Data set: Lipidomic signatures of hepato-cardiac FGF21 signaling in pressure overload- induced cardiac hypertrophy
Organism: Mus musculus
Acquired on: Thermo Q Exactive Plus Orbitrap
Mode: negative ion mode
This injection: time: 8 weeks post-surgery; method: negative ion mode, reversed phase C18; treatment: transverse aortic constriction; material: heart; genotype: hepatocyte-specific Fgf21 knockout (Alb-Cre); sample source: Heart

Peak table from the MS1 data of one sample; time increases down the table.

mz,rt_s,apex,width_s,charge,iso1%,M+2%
744.542,486,1.3e5,5,-,-,-
174.955,486,1.0e5,39,-,-,-
419.033,486,7.7e4,27,-,-,-
161.884,486,4.1e5,8,-,-,-
851.564,486,1.2e5,18,-,-,-
247.000,486,1.2e5,33,-,-,-
162.998,486,8.6e4,30,-,-,-
300.992,486,7.5e4,9,-,-,-
501.036,486,7.4e4,26,-,-,-
236.930,487,1.7e5,32,-,-,-
822.570,487,1.4e5,12,1,33,-
798.440,488,1.4e5,9,-,-,-
226.994,488,8.3e4,71,-,-,-
214.993,488,7.6e4,37,-,-,-
169.007,488,6.3e4,19,-,-,-
847.442,488,1.6e5,9,-,-,-
866.593,488,1.1e5,11,1,49,-
161.888,489,9.6e4,18,-,-,-
872.564,490,1.5e5,15,-,-,-
1458.091,490,1.4e5,8,1,97,52
814.434,490,9.7e4,6,-,-,-
799.442,490,9.0e4,6,-,-,-
230.988,490,8.5e4,11,-,-,-
433.012,490,8.5e4,27,-,-,-
235.108,490,7.1e4,26,-,-,-
279.164,490,7.0e4,21,-,-,-
953.506,490,2.7e5,15,1,63,-
850.561,490,2.2e5,21,-,-,-
838.561,490,1.7e5,18,1,70,-
193.926,490,8.8e4,31,-,-,-
182.986,490,6.4e4,29,-,-,-
250.995,491,9.8e4,20,-,-,-
162.887,491,9.2e4,25,-,-,-
220.984,491,6.7e4,24,-,-,-
267.006,491,6.6e4,33,-,-,-
276.991,491,6.5e4,5,-,-,-
232.929,491,6.0e4,26,-,-,-
222.999,491,5.9e4,30,-,-,-
818.571,492,3.8e5,9,1,51,18
842.592,492,1.3e5,8,-,-,-
873.568,492,8.7e4,12,-,-,-
863.566,492,8.7e4,28,-,-,-
365.025,492,8.1e4,23,-,-,-
519.027,492,7.3e4,33,-,-,-
517.030,492,5.9e4,11,-,-,-
821.566,493,2.7e5,15,-,-,-
745.559,493,2.6e5,12,1,30,-
952.508,493,1.8e5,15,-,-,-
233.930,493,1.1e5,43,-,-,-
259.001,493,9.7e4,10,-,-,-
281.249,493,9.6e4,10,-,-,-
369.036,493,7.8e4,28,-,-,-
533.042,493,6.8e4,32,-,-,-
537.018,493,6.6e4,4,-,-,-
808.588,494,2.1e5,13,-,-,-
164.888,494,1.2e5,25,-,-,-
835.570,494,6.3e4,8,-,-,-
918.554,494,3.0e5,14,1,63,-
827.629,494,1.5e5,8,1,51,-
235.930,494,7.5e4,48,-,-,-
859.588,495,3.2e5,28,-,-,-
909.458,495,1.3e5,5,1,45,-
156.980,495,8.9e4,32,-,-,-
844.596,495,8.0e4,30,-,-,-
742.632,495,7.6e4,33,-,-,-
339.008,495,7.4e4,57,-,-,-
240.990,495,6.0e4,14,-,-,-
221.129,496,1.1e5,29,-,-,-
291.007,496,9.9e4,54,-,-,-
279.172,496,9.3e4,28,-,-,-
333.018,496,8.4e4,8,-,-,-
236.995,496,7.2e4,30,-,-,-
159.055,496,5.9e4,29,-,-,-
599.501,496,2.2e5,7,1,43,-
373.011,496,9.3e4,33,-,-,-
481.012,496,7.0e4,7,-,-,-
284.997,496,6.8e4,7,-,-,-
559.041,497,7.3e4,16,-,-,-
862.561,497,6.4e4,18,-,-,-
551.034,498,6.5e4,34,-,-,-
159.978,498,6.5e4,30,-,-,-
182.860,499,1.2e5,9,-,-,-
210.848,499,1.1e5,4,-,-,-
809.554,499,7.3e4,12,-,-,-
623.054,499,6.6e4,26,-,-,-
289.012,499,6.4e4,22,-,-,-
177.859,499,2.4e5,12,-,-,-
860.455,499,2.0e5,10,1,69,-
176.858,499,1.3e5,12,-,-,-
839.619,499,1.1e5,27,-,-,-
936.411,499,9.2e4,9,-,-,-
246.823,499,9.2e4,8,-,-,-
938.410,499,8.3e4,5,-,-,-
838.597,499,7.0e4,11,-,-,-
577.032,499,6.5e4,10,-,-,-
633.058,499,6.1e4,7,-,-,-
180.858,500,3.8e5,14,-,-,-
178.858,500,2.6e5,10,-,-,-
209.849,500,1.4e5,10,-,-,-
214.851,500,1.2e5,6,-,-,-
824.454,500,1.1e5,9,1,59,-
341.004,500,1.0e5,6,-,-,-
180.855,500,9.8e4,7,-,-,-
922.580,500,9.6e4,4,-,-,-
485.025,500,7.7e4,9,-,-,-
615.046,500,7.7e4,17,-,-,-
299.016,500,7.5e4,9,-,-,-
495.028,500,7.3e4,11,-,-,-
483.046,500,6.9e4,35,-,-,-
211.849,500,6.3e4,7,-,-,-
183.006,500,6.2e4,6,-,-,-
941.473,501,1.1e5,10,-,-,-
154.991,501,6.6e4,26,-,-,-
266.990,501,6.2e4,7,-,-,-
1003.522,502,1.6e5,8,1,58,41
844.564,502,1.2e5,7,-,-,-
477.038,502,8.4e4,8,-,-,-
361.012,502,7.7e4,8,-,-,-
229.009,502,7.6e4,36,-,-,-
621.038,502,6.6e4,23,-,-,-
243.824,502,6.5e4,5,-,-,-
871.582,502,1.6e5,7,1,51,-
463.022,502,9.2e4,12,-,-,-
208.848,502,8.2e4,7,-,-,-
279.164,502,8.1e4,8,-,-,-
179.859,503,1.6e5,10,-,-,-
968.569,503,1.3e5,6,-,-,-
808.550,503,1.3e5,13,-,-,-
179.856,503,1.0e5,8,-,-,-
399.011,503,6.2e4,11,-,-,-
347.014,504,6.9e4,33,-,-,-
285.000,504,5.9e4,5,-,-,-
794.571,504,3.7e5,10,1,72,-
349.013,504,1.5e5,5,-,-,-
858.604,505,2.7e5,12,-,-,-
767.544,505,1.4e5,9,-,-,-
583.038,505,1.1e5,4,-,-,-
197.002,505,8.6e4,16,-,-,-
675.047,505,8.3e4,15,-,-,-
908.464,505,1.2e5,7,-,-,-
224.996,505,7.5e4,4,-,-,-
804.555,507,2.3e5,7,1,66,-
381.019,507,7.1e4,15,-,-,-
795.554,508,2.8e5,5,-,-,-
938.471,508,2.4e5,14,-,-,-
889.475,508,2.1e5,12,-,-,-
265.148,508,2.0e5,28,-,-,-
791.265,508,1.6e5,9,-,-,-
283.264,508,1.4e5,12,-,-,-
327.233,509,1.6e5,10,-,-,-
789.810,510,1.7e5,9,-,-,-
211.847,510,8.2e4,11,-,-,-
325.180,511,1.7e5,13,-,-,-
846.550,512,1.6e5,6,-,-,-
200.858,513,3.0e5,16,-,-,-
176.857,513,1.2e5,3,-,-,-
212.849,514,2.5e5,8,-,-,-
177.859,514,2.3e5,8,-,-,-
916.482,514,2.0e5,5,-,-,-
858.527,514,2.0e5,20,-,-,-
179.859,514,1.5e5,8,-,-,-
209.849,514,1.5e5,9,-,-,-
180.855,514,8.8e4,8,-,-,-
820.586,514,7.5e4,3,1,84,-
939.470,515,3.9e5,26,1,70,-
174.860,515,2.4e5,8,-,-,-
246.824,515,1.7e5,9,-,-,-
182.860,515,1.6e5,9,-,-,-
206.850,515,1.4e5,21,-,-,-
244.823,515,1.4e5,8,-,-,-
179.856,515,1.1e5,5,-,-,-
336.856,515,9.8e4,7,-,-,-
208.848,515,7.2e4,5,-,-,-
553.051,515,6.7e4,6,-,-,-
289.011,515,6.4e4,20,-,-,-
240.825,516,1.3e5,9,-,-,-
245.824,516,8.5e4,7,-,-,-
401.006,516,8.0e4,34,-,-,-
201.858,516,7.5e4,9,-,-,-
150.888,516,7.4e4,10,-,-,-
248.826,516,7.3e4,10,-,-,-
495.029,516,6.8e4,13,-,-,-
848.455,516,6.7e4,7,-,-,-
243.824,517,1.2e5,8,-,-,-
779.565,517,7.0e4,14,-,-,-
597.019,517,6.5e4,24,-,-,-
690.509,518,3.2e5,8,1,53,-
774.545,518,2.4e5,10,-,-,-
736.530,518,2.3e5,9,1,42,-
199.850,518,7.1e4,9,-,-,-
242.823,518,6.6e4,7,-,-,-
218.129,518,6.1e4,27,-,-,-
242.906,519,1.2e5,9,-,-,-
778.561,519,1.7e5,20,-,-,-
212.997,519,9.0e4,10,-,-,-
212.910,519,6.7e4,7,-,-,-
221.118,519,6.4e4,12,-,-,-
160.973,519,6.2e4,15,-,-,-
789.614,520,1.1e5,8,-,-,-
906.624,520,6.4e4,10,-,-,-
279.164,520,5.9e4,20,-,-,-
608.527,521,2.9e5,8,1,37,-
762.545,521,2.5e5,9,-,-,-
750.536,521,2.3e5,14,1,23,-
726.546,521,7.7e4,8,-,-,-
840.622,521,7.4e4,10,-,-,-
819.576,521,7.0e4,7,-,-,-
230.988,521,6.1e4,7,-,-,-
607.023,521,5.9e4,34,-,-,-
777.614,522,2.9e5,8,1,45,-
337.030,522,9.3e4,28,-,-,-
742.632,522,7.6e4,28,-,-,-
850.561,523,8.7e4,27,-,-,-
838.597,524,9.4e4,13,1,73,-
763.549,525,1.1e5,10,-,-,-
387.027,525,7.9e4,22,-,-,-
673.032,525,6.3e4,10,-,-,-
158.892,526,3.7e5,25,-,-,-
198.941,526,3.5e5,23,-,-,-
200.939,526,2.4e5,21,-,-,-
192.889,526,2.3e5,13,-,-,-
465.018,526,1.1e5,29,-,-,-
561.037,526,8.9e4,32,-,-,-
369.036,526,8.5e4,29,-,-,-
615.046,526,7.4e4,31,-,-,-
235.108,526,7.2e4,28,-,-,-
369.000,526,7.0e4,30,-,-,-
611.034,526,6.8e4,51,-,-,-
186.887,526,3.0e5,27,-,-,-
820.564,526,2.1e5,11,1,40,26
178.887,526,1.3e5,24,-,-,-
234.929,526,1.1e5,19,-,-,-
273.017,526,1.1e5,26,-,-,-
784.550,526,8.6e4,13,1,46,-
419.033,526,7.8e4,27,-,-,-
230.988,526,7.6e4,6,-,-,-
279.233,526,7.5e4,4,-,-,-
321.018,526,7.5e4,37,-,-,-
487.021,526,7.5e4,48,-,-,-
429.017,526,6.2e4,6,-,-,-
202.939,527,3.9e5,23,-,-,-
770.572,527,3.9e5,12,1,51,15
724.530,527,3.8e5,13,1,48,-
201.940,527,3.8e5,22,-,-,-
944.570,527,2.4e5,15,1,63,25
203.940,527,2.2e5,22,-,-,-
980.524,527,2.0e5,13,-,-,-
848.586,527,1.5e5,15,-,-,-
236.930,527,1.4e5,22,-,-,-
176.887,527,8.2e4,28,-,-,-
340.860,527,6.8e4,13,-,-,-
268.986,527,6.4e4,41,-,-,-
483.046,527,5.9e4,23,-,-,-
224.880,528,1.5e5,24,-,-,-
164.888,528,1.2e5,22,-,-,-
230.931,528,9.4e4,15,-,-,-
175.888,528,8.4e4,25,-,-,-
180.972,528,8.2e4,18,-,-,-
212.997,528,6.9e4,7,-,-,-
180.889,528,6.2e4,20,-,-,-
802.562,528,6.1e4,7,-,-,-
206.942,529,2.6e5,22,-,-,-
219.878,529,2.3e5,53,-,-,-
778.540,529,2.1e5,8,1,42,-
978.523,529,1.9e5,14,-,-,-
792.577,529,1.3e5,13,1,45,-
206.972,529,6.0e4,18,-,-,-
979.523,529,2.7e5,15,-,-,-
157.884,529,1.8e5,24,-,-,-
981.525,529,7.3e4,14,-,-,-
161.888,529,7.2e4,24,-,-,-
154.991,529,7.1e4,53,-,-,-
307.002,529,6.4e4,55,-,-,-
515.015,529,6.3e4,27,-,-,-
421.012,529,6.2e4,46,-,-,-
403.022,529,5.9e4,18,-,-,-
639.066,529,5.9e4,24,-,-,-
847.583,530,2.5e5,15,-,-,-
898.581,530,1.4e5,17,1,57,-
341.858,530,8.9e4,19,-,-,-
154.973,530,6.9e4,17,-,-,-
172.889,530,6.7e4,26,-,-,-
264.991,531,7.6e4,58,-,-,-
262.995,531,7.4e4,55,-,-,-
657.057,531,6.9e4,44,-,-,-
865.453,531,6.8e4,11,-,-,-
565.049,531,6.4e4,57,-,-,-
687.047,531,6.1e4,4,-,-,-
529.031,532,7.4e4,60,-,-,-
786.545,532,7.4e4,9,-,-,-
235.000,532,7.7e4,52,-,-,-
511.040,532,7.4e4,59,-,-,-
367.020,532,6.1e4,30,-,-,-
342.856,533,9.3e4,20,-,-,-
305.023,533,7.9e4,25,-,-,-
533.043,533,7.4e4,27,-,-,-
453.018,533,6.4e4,30,-,-,-
251.140,533,6.0e4,31,-,-,-
804.556,534,1.9e5,10,-,-,-
373.011,534,1.1e5,24,-,-,-
477.018,534,6.5e4,59,-,-,-
356.999,534,6.4e4,13,-,-,-
224.997,534,5.9e4,52,-,-,-
291.007,535,1.1e5,30,-,-,-
233.930,535,8.8e4,21,-,-,-
371.015,535,8.5e4,10,-,-,-
229.009,535,8.2e4,59,-,-,-
543.047,535,7.4e4,55,-,-,-
230.988,535,7.2e4,7,-,-,-
182.986,535,7.2e4,28,-,-,-
162.998,535,6.7e4,42,-,-,-
209.004,535,6.6e4,17,-,-,-
363.029,535,6.4e4,12,-,-,-
377.025,535,5.9e4,10,-,-,-
423.008,535,7.3e4,30,-,-,-
355.020,536,1.3e5,32,-,-,-
226.994,536,9.8e4,22,-,-,-
339.008,536,8.5e4,31,-,-,-
219.004,536,8.2e4,29,-,-,-
212.997,536,7.1e4,18,-,-,-
451.039,536,6.8e4,32,-,-,-
301.012,536,6.6e4,26,-,-,-
206.988,536,5.9e4,26,-,-,-
479.034,537,7.8e4,161,-,-,-
228.905,537,7.2e4,6,-,-,-
178.857,538,1.2e5,5,-,-,-
214.993,538,9.4e4,31,-,-,-
176.857,538,9.3e4,10,-,-,-
583.040,538,7.1e4,71,-,-,-
210.847,539,1.1e5,4,-,-,-
433.012,539,7.2e4,61,-,-,-
315.008,539,6.7e4,27,-,-,-
231.005,539,6.2e4,34,-,-,-
224.995,539,6.2e4,27,-,-,-
463.023,539,5.9e4,63,-,-,-
751.549,540,6.8e4,13,-,-,-
587.035,541,5.9e4,39,-,-,-
485.025,542,6.0e4,59,-,-,-
725.642,542,2.3e5,19,-,-,-
208.848,542,8.9e4,5,-,-,-
201.879,542,8.7e4,36,-,-,-
349.013,542,8.2e4,34,-,-,-
267.010,542,7.5e4,9,-,-,-
712.529,542,7.2e4,12,-,-,-
279.164,542,6.6e4,4,-,-,-
257.005,542,6.6e4,42,-,-,-
513.019,542,6.6e4,37,-,-,-
495.029,542,6.5e4,10,-,-,-
541.031,542,6.2e4,21,-,-,-
309.174,542,6.1e4,15,-,-,-
435.028,542,6.0e4,13,-,-,-
212.849,543,3.4e5,15,-,-,-
762.546,543,3.2e5,11,-,-,-
914.471,543,2.6e5,15,-,-,-
729.616,543,2.3e5,15,1,61,-
214.851,543,1.5e5,16,-,-,-
179.856,543,1.3e5,14,-,-,-
181.856,543,7.9e4,16,-,-,-
601.031,543,7.7e4,79,-,-,-
641.045,543,6.1e4,8,-,-,-
705.057,543,6.1e4,13,-,-,-
864.471,544,2.0e5,9,1,41,-
403.022,544,7.4e4,6,-,-,-
629.025,544,6.7e4,19,-,-,-
397.031,544,6.1e4,29,-,-,-
174.860,544,4.0e5,15,-,-,-
413.026,544,7.5e4,34,-,-,-
455.014,544,7.3e4,17,-,-,-
293.180,544,6.4e4,12,-,-,-
477.038,544,6.4e4,32,-,-,-
399.010,544,6.2e4,34,-,-,-
882.460,545,2.7e5,9,1,59,-
947.426,545,1.7e5,9,-,-,-
727.061,545,6.4e4,7,-,-,-
216.848,545,6.4e4,12,-,-,-
158.892,546,2.1e5,3,-,-,-
834.528,546,2.1e5,14,1,63,-
763.550,546,1.6e5,12,-,-,-
211.849,546,1.5e5,13,-,-,-
331.022,546,5.9e4,18,-,-,-
176.858,546,1.8e5,10,-,-,-
206.850,546,1.8e5,13,-,-,-
180.855,546,1.3e5,15,-,-,-
801.565,546,1.3e5,11,1,60,-
210.848,547,2.5e5,13,-,-,-
184.858,547,8.5e4,12,-,-,-
431.016,547,8.4e4,25,-,-,-
253.119,547,7.8e4,65,-,-,-
212.845,547,7.4e4,14,-,-,-
160.973,547,7.4e4,30,-,-,-
501.037,547,7.3e4,40,-,-,-
283.264,547,6.0e4,14,-,-,-
559.041,548,7.4e4,19,-,-,-
507.028,548,6.8e4,8,-,-,-
211.846,548,6.7e4,17,-,-,-
647.053,548,6.7e4,40,-,-,-
177.859,548,3.9e5,15,-,-,-
179.859,548,3.0e5,13,-,-,-
746.616,548,2.4e5,14,1,34,-
892.482,548,2.2e5,8,1,68,-
